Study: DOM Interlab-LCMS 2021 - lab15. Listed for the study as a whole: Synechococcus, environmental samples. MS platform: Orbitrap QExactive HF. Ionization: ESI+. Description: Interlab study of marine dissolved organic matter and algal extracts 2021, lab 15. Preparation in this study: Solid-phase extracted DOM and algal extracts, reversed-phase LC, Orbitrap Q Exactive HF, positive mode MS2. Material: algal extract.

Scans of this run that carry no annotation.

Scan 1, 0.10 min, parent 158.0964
strong (>30%): 158.097
medium (5-30%): 102.092 134.973
weak (<5%): 152.983 116.962 115.964 135.970 57.071 134.978 116.967 139.982 117.960 133.975 120.024 111.957 75.936

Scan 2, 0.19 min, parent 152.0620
strong (>30%): 92.901 128.987 124.076 92.904 111.968 142.959 69.985
medium (5-30%): 64.918

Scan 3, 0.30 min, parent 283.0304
strong (>30%): 268.979 283.031
medium (5-30%): 268.994 267.000 185.139 241.123 167.134 90.054 98.938 186.967 65.000

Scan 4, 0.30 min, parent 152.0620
strong (>30%): 128.987 92.901 110.060 124.076 142.960 146.157 91.087 118.128
medium (5-30%): 78.874

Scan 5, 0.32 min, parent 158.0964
strong (>30%): 158.097
medium (5-30%): 102.092
weak (<5%): 134.973 57.071 135.970 134.978 139.982 116.962 152.983 116.967 117.960

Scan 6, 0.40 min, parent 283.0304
strong (>30%): 268.979 283.030
medium (5-30%): 267.000 273.892 137.834 91.014 51.964 173.225 118.000 60.052 56.079 77.976

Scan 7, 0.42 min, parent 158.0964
strong (>30%): 158.097
medium (5-30%): 102.092
weak (<5%): 134.973 57.071 139.982 116.962 152.983 134.978 116.967

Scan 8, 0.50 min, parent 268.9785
strong (>30%): 268.978
weak (<5%): 245.887 253.956 155.071 251.107 130.136 50.051 76.012

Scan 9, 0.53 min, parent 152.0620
strong (>30%): 92.901 128.987 95.943 146.974 124.076
medium (5-30%): 74.023 58.016

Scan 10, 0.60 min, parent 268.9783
strong (>30%): 268.978
weak (<5%): 223.030 253.955 51.038 150.955

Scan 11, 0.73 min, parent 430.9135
strong (>30%): 363.034
medium (5-30%): 269.039 303.334 221.834
weak (<5%): 277.090 176.992 256.843 88.048 217.228 117.115

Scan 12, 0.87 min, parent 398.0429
strong (>30%): 375.027 357.016 300.990 282.980
medium (5-30%): 303.331 264.970 220.059 296.996 201.007 398.043 337.947 157.048 224.816 311.239
weak (<5%): 360.771 101.989 132.082

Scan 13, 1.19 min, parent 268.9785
strong (>30%): 268.978
weak (<5%): 253.955 251.137 128.107 75.073

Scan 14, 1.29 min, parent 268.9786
strong (>30%): 268.978
weak (<5%): 245.887 227.107 191.106 195.107 70.002 113.911 82.927 196.198

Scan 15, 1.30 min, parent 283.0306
strong (>30%): 268.978
medium (5-30%): 283.030 266.999 260.004 203.091 56.050 106.895 128.862 151.901 83.072 162.081 172.205

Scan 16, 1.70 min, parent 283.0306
strong (>30%): 268.978 283.031
medium (5-30%): 209.096 194.123 267.000 256.045 265.120 240.744

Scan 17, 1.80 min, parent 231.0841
strong (>30%): 231.084
weak (<5%): 173.079 207.947 225.886 171.117 184.931 185.133 143.086 207.897 203.107 213.091 76.874 209.891 185.099 213.128 52.955

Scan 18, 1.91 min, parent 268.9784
strong (>30%): 268.978
weak (<5%): 245.887 253.954 66.939 263.862 243.138 227.142 139.034 78.053

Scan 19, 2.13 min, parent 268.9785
strong (>30%): 268.978
weak (<5%): 222.160 253.955 251.139 241.122 116.123 84.101

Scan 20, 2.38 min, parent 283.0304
strong (>30%): 268.978 283.031
medium (5-30%): 266.999 279.042 57.937 165.853 96.862 88.943

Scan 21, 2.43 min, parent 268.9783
strong (>30%): 268.978
weak (<5%): 253.956 245.886 54.992

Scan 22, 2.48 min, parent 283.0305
strong (>30%): 268.978 283.031
medium (5-30%): 266.999 266.206 208.060 265.156 158.988 159.850 147.026 138.825

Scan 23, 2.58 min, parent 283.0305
strong (>30%): 268.978 283.030
medium (5-30%): 266.999 268.994 257.055 191.896 122.051

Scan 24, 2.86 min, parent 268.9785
strong (>30%): 268.978
weak (<5%): 253.956 245.887 224.970 76.044 182.080 55.063 214.977 243.102

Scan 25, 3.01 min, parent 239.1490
strong (>30%): 216.892 233.893 234.901 233.906 216.046 221.130 211.077 222.817 215.895 193.134 91.058 228.927 221.894 70.919

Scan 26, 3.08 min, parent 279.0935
strong (>30%): 279.094
medium (5-30%): 219.057
weak (<5%): 97.065 253.798 51.976 51.035 170.832

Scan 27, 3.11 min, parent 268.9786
strong (>30%): 268.978
weak (<5%): 253.956 79.984 241.123 116.159 267.162 199.226 67.889

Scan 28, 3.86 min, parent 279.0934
strong (>30%): 279.094
medium (5-30%): 219.057
weak (<5%): 219.067 227.010 76.950 186.994 159.029 240.891 154.149

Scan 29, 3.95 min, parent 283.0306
strong (>30%): 268.978 283.030 152.032
medium (5-30%): 265.117 238.105 152.071 154.084 266.999 72.052 164.083 65.085

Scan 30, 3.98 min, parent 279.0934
strong (>30%): 279.094
medium (5-30%): 219.057
weak (<5%): 163.075 128.095 204.233 219.100 75.996

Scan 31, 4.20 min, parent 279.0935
strong (>30%): 279.094 247.108
medium (5-30%): 219.057
weak (<5%): 188.094 187.086 224.159 261.124 233.129 120.008 224.170 152.103 152.095 186.112 114.078 179.124

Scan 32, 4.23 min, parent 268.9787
strong (>30%): 268.979
weak (<5%): 253.955 245.887 207.991 221.778 223.144 163.068 169.847 119.131 83.884 108.880 179.781 163.192 57.065

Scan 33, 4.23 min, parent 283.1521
strong (>30%): 283.151
medium (5-30%): 268.979
weak (<5%): 267.000 268.994 92.028 165.003 138.949 135.866 88.039

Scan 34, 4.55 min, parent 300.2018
strong (>30%): 195.092 284.031
medium (5-30%): 238.123 183.101 232.939 217.931 192.027

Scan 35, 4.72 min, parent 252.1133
strong (>30%): 252.113 195.092
medium (5-30%): 229.001 247.012
weak (<5%): 228.914 192.088 234.149 206.118 248.991 207.983 193.086 220.096 223.909 205.899 234.113 176.144 209.920 227.101 51.979 161.094 242.914 173.984

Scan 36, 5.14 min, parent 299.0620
strong (>30%): 299.062
medium (5-30%): 283.031 281.051
weak (<5%): 263.140 267.001 91.947 117.010 230.870 169.092 103.074 71.094

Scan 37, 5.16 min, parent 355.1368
strong (>30%): 355.136 209.079
medium (5-30%): 91.058 285.010 303.020 268.978
weak (<5%): 303.330 303.346 140.110 92.086 73.047

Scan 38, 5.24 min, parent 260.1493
strong (>30%): 229.163
medium (5-30%): 196.133 202.122 242.153 249.056 242.116 147.104 105.863 200.069 157.913 240.893 99.032

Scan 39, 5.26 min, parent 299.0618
strong (>30%): 299.062
medium (5-30%): 283.030
weak (<5%): 281.052 91.911 50.936 60.942

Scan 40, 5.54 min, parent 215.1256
strong (>30%): 215.126
weak (<5%): 179.118 197.097 159.081 187.112 187.076 169.102 100.076 191.968 197.129 145.101 204.941 173.097 159.117

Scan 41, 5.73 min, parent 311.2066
strong (>30%): 293.186 303.330 212.117 281.185
medium (5-30%): 269.819 205.794 232.128 97.048

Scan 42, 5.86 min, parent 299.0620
strong (>30%): 299.062
medium (5-30%): 283.030
weak (<5%): 281.051 281.185 267.000 174.199 240.816 211.258 108.067

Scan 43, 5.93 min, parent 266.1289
strong (>30%): 266.129
medium (5-30%): 195.092 248.165
weak (<5%): 248.140 202.159 230.154 248.127 136.112 220.133

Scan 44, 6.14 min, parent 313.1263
strong (>30%): 313.126
medium (5-30%): 303.336
weak (<5%): 295.201 300.201 285.087 130.889 85.931 173.128

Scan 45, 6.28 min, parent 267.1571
strong (>30%): 267.157
weak (<5%): 249.196 249.159 223.181

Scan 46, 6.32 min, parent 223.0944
strong (>30%): 223.094
weak (<5%): 220.903 205.123 163.076 120.081 163.112 177.139 120.053 205.142 135.081 205.133 154.123 107.086 70.066 196.176 179.127 180.102 149.096 191.126 205.170 206.155 206.145

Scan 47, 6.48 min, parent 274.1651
strong (>30%): 274.166 219.080 256.133 196.133 256.169 228.160
medium (5-30%): 201.939

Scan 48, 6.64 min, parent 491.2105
strong (>30%): 491.210
medium (5-30%): 303.332
weak (<5%): 144.001 69.952 463.671 429.768 341.898 482.270 403.486 138.120 228.935 195.247 484.249 67.065 267.115

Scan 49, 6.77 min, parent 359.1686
strong (>30%): 359.168
weak (<5%): 303.344 306.856 228.031 106.112 173.889 51.966 95.873

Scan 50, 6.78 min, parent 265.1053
strong (>30%): 265.106
medium (5-30%): 247.131 153.040 247.179 205.121 223.750 205.085
weak (<5%): 247.144 205.132 191.070 93.041 61.014 85.065 54.896 201.216 159.851

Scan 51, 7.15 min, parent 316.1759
strong (>30%): 298.181 298.143 303.335 260.129 270.148 134.061 219.980 140.040 293.087 136.130 271.901 214.144 68.927 61.085
